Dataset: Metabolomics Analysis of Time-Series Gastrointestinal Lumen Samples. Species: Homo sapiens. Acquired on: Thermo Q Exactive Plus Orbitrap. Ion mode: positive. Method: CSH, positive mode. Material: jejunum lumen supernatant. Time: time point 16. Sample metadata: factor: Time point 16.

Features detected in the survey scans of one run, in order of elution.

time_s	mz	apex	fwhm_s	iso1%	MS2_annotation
27	561.3400	1.1e6	2	32
27	581.3691	1.0e6	2	34
27	560.2657	9.4e5	3	30
27	130.1596	1.3e7	3	9	C8H20N+
27	227.1763	3.3e6	3	14	C12H23N2O2+
27	172.1339	3.3e6	2	10	C9H18NO2+
27	195.0886	2.2e6	3	-
27	210.1109	1.7e6	2	-
27	207.0596	9.5e5	3	-
27	170.1182	1.4e6	3	-
27	308.1869	1.3e6	3	18
27	279.1716	1.2e6	2	21
27	135.1021	1.1e6	3	-
27	188.1288	1.0e6	2	-
28	595.3506	1.5e6	3	38
28	522.2883	3.0e6	3	28
28	499.3224	2.2e6	1	-
28	468.2836	1.6e6	2	22
28	182.1911	1.5e6	2	-
28	381.1459	1.2e6	2	29
29	517.3327	1.2e8	2	29
29	464.2848	1.1e8	2	30
29	482.2954	4.4e7	2	30
29	999.6060	1.7e7	2	60
29	545.3643	5.2e6	2	29
29	489.3085	4.5e6	2	32	C26H41N4O5+
29	520.3313	1.6e6	2	-
29	584.3452	1.4e6	2	27
29	129.3306	1.3e6	2	-
29	1021.5882	1.2e6	2	62
29	500.3059	8.5e7	3	30
29	302.2338	5.1e6	2	19
29	180.1026	2.7e6	2	-	C10H14NO2+
29	365.1510	1.3e6	2	-
29	556.3326	1.2e6	2	-
29	149.0603	1.0e6	2	-
30	306.1922	1.2e6	3	-
30	347.1615	9.6e5	2	-
30	125.0740	9.4e5	3	-
30	575.3748	1.6e7	2	30	C29H55N2O7S+
30	432.3131	1.5e7	2	28	Glycoursodeoxycholic acid, C26H43NO5 [M+H-H2O]+
30	414.3022	1.2e7	2	30
30	965.6176	9.7e6	2	56
30	450.3238	7.6e6	2	28
30	226.1810	6.8e6	2	15
30	244.1917	4.5e6	2	14
30	141.0009	4.1e6	4	-
30	522.3265	2.7e6	2	-
30	558.3482	2.7e6	2	35
30	540.3374	2.3e6	2	45
30	314.2337	2.2e6	2	-
30	504.3165	1.8e6	2	-
30	315.1352	1.6e6	3	14
30	207.1599	1.6e6	2	-
30	402.2867	1.5e6	3	26
30	915.6343	1.3e6	2	67
30	466.3180	3.5e8	2	29
30	483.3446	1.0e8	2	30	C26H47N2O6+
30	448.3074	9.8e7	2	28	C26H42NO5+
30	948.6564	8.2e7	2	58
30	430.2967	7.8e7	2	28	C26H40NO4+
30	931.6296	4.5e7	2	58	C52H87N2O12+
30	412.2861	3.2e7	2	26	C26H38NO3+
30	511.3762	1.0e7	2	30
30	1023.6598	2.0e6	2	62
30	337.2537	1.8e6	2	25
30	1040.6879	1.2e6	2	-
30	987.5993	1.1e6	2	-
30	120.8336	1.1e6	2	-
31	953.6117	2.2e7	2	62	C52H86N2NaO12+
31	488.3001	6.0e6	2	-
31	510.3558	2.3e6	2	-
31	381.3126	1.5e6	2	20
31	273.1245	1.1e6	2	-
31	384.2759	9.0e5	2	-
32	358.2602	8.6e6	2	20
32	377.2814	1.2e6	3	29
32	495.3818	1.4e6	3	-
32	935.6018	9.4e5	1	-
33	493.3658	2.1e6	2	34
33	470.2896	1.6e6	1	31
33	395.2921	3.1e6	2	23	C22H39N2O4+
34	534.3483	7.6e6	2	31
34	228.1969	3.4e6	4	15	C13H26NO2+
34	212.0209	3.2e6	2	9
34	386.2917	1.4e6	2	18
34	481.3003	1.4e6	2	-
34	273.2548	1.2e6	3	18
34	494.3495	1.1e6	1	-
34	316.2497	9.7e5	2	21
34	379.2970	2.1e7	4	23
34	466.3007	9.5e6	2	28	C26H44NO4S+
34	501.3378	7.6e6	2	29
34	484.3111	4.2e6	2	24	Taurolithocholic acid, C26H45NO5S [M+H]+
34	401.2791	1.2e6	2	-
35	361.2863	3.2e6	2	27
35	383.3282	5.4e6	2	22
35	384.2758	9.8e5	3	24
35	330.2652	9.6e5	1	-
36	387.1816	3.2e6	2	22
36	404.2083	3.0e6	2	23
36	432.3123	4.4e8	2	29	C26H42NO4+
36	414.3017	3.3e8	2	28	C26H40NO3+
36	899.6394	1.4e8	2	56	C52H87N2O10+
36	467.3496	9.6e7	2	28	C26H47N2O5+
36	472.3049	2.7e7	3	29
36	494.3605	6.0e6	4	26
36	916.6667	5.7e6	2	51	C52H90N3O10+
36	828.6132	3.5e6	2	56
36	339.2695	3.1e6	2	22
36	1348.9554	2.4e6	2	79
36	449.3395	1.8e6	2	-
36	224.9055	1.4e6	2	-
36	881.6279	1.1e6	1	-
36	918.6126	9.4e5	2	105
36	224.9126	9.3e5	1	-
37	495.3810	2.0e7	5	31	C28H51N2O5+
37	304.1764	2.1e6	2	-
37	488.2790	1.5e6	4	-
37	359.3280	1.4e6	2	-
37	481.3654	9.9e5	4	-
37	342.2652	9.3e6	2	21	CAR 12:1, C19H35NO4 [M+H]+
37	506.3494	1.1e6	2	28
38	343.2967	3.6e6	2	-	C19H39N2O3+
38	450.3229	6.4e8	2	29	C26H44NO5+
38	921.6212	7.6e7	2	59	C52H86N2NaO10+
38	902.6486	7.1e6	2	-
38	916.6655	6.0e6	2	-	C52H90N3O10+
38	381.3124	4.2e6	2	18	C22H41N2O3+
38	937.5876	2.8e6	2	48
38	508.3765	1.7e6	4	-
38	478.2490	1.0e6	2	-
38	537.4280	9.2e5	4	45
39	263.0825	1.5e6	2	13
39	158.1545	9.6e6	2	10
39	225.1969	3.4e6	2	17	C13H24N2O [M+H]+
39	484.3648	3.4e6	2	30	C27H50NO6+
39	426.3230	2.6e6	2	-
40	386.2915	1.5e7	2	22
40	583.2572	3.5e6	2	39
40	410.2917	2.7e6	3	23	CAR 16:3;O, C23H39NO5 [M+H]+
41	385.3439	2.4e6	2	-	C22H45N2O3+
41	392.2806	2.3e6	2	28
41	368.2809	6.5e6	2	22	CAR 14:2, C21H37NO4 [M+H]+
41	508.3648	1.5e6	3	33	C29H50NO6+
42	356.2809	6.0e6	2	20	CAR 13:1, C20H37NO4 [M+H]+
42	274.2752	2.1e6	2	16
42	381.3127	2.0e6	2	-	C22H41N2O3+
42	465.3051	9.8e5	2	-
42	382.2967	6.8e6	2	24
42	484.3652	3.5e6	2	27	C27H50NO6+
43	141.0010	3.8e6	6	-
43	344.2809	3.2e6	2	18
43	583.2577	1.5e6	2	36
43	301.2862	1.0e6	2	22
44	341.2813	5.2e7	2	21	CUDA (internal standard), C19H36N2O3 [M+H]+
44	428.3863	2.4e6	2	25
44	442.4021	1.9e6	2	27
44	363.2634	9.4e5	2	20
45	478.2948	6.8e6	1	26
45	306.2804	1.7e6	1	-
45	130.1596	1.3e6	6	-	C8H20N+
45	360.1819	1.0e6	2	-
46	370.2966	3.4e7	2	23	CAR 14:1, C21H39NO4 [M+H]+
46	358.2966	3.1e7	2	22	CAR 13:0, C20H39NO4 [M+H]+
46	518.3262	1.4e7	1	30	LPC 18:3, C26H48NO7P [M+H]+
46	542.3264	1.2e7	1	31	LPC 20:5, C28H48NO7P [M+H]+
46	694.4038	1.0e7	1	36
46	412.3073	8.4e6	2	24	CAR 16:2;O, C23H41NO5 [M+H]+
46	699.3591	7.2e6	1	-
46	394.2968	4.4e6	2	24	C23H40NO4+
46	468.3105	2.6e6	1	20	LPC 14:0, C22H46NO7P [M+H]+
46	353.2701	2.2e6	2	-
46	360.3124	2.0e6	1	-
46	230.2488	1.8e6	2	-
46	332.2808	1.6e6	1	-
46	414.3243	1.2e6	2	-
46	214.2533	1.2e6	2	-
46	438.3233	1.1e6	2	-
46	191.1801	1.0e6	1	-
46	392.2803	9.8e5	2	28
47	141.0010	3.6e6	8	-
51	370.2966	5.5e6	4	24	CAR 14:1, C21H39NO4 [M+H]+
51	694.4036	1.2e6	4	37
53	542.3263	1.5e6	4	35	LPC 20:5, C28H48NO7P [M+H]+
54	518.3262	5.6e6	4	29	LPC 18:3, C26H48NO7P [M+H]+
55	141.0010	3.6e6	3	-
55	130.1596	1.4e6	14	-	C8H20N+
56	396.3124	1.0e6	5	27	C23H42NO4+
56	468.3104	2.2e6	4	29	LPC 14:0, C22H46NO7P [M+H]+
62	308.2571	2.0e6	4	18
62	590.3240	1.2e6	4	37
62	304.3011	3.7e7	3	23	C21H38N+
62	141.0010	3.9e6	8	-
63	568.3422	2.9e7	4	35	LPC 22:6, C30H50NO7P [M+H]+
63	494.3260	2.0e7	4	27
63	372.3122	3.0e6	4	24
63	422.3281	1.9e6	4	27
63	422.3756	1.6e6	4	28
64	286.2752	3.5e7	3	19
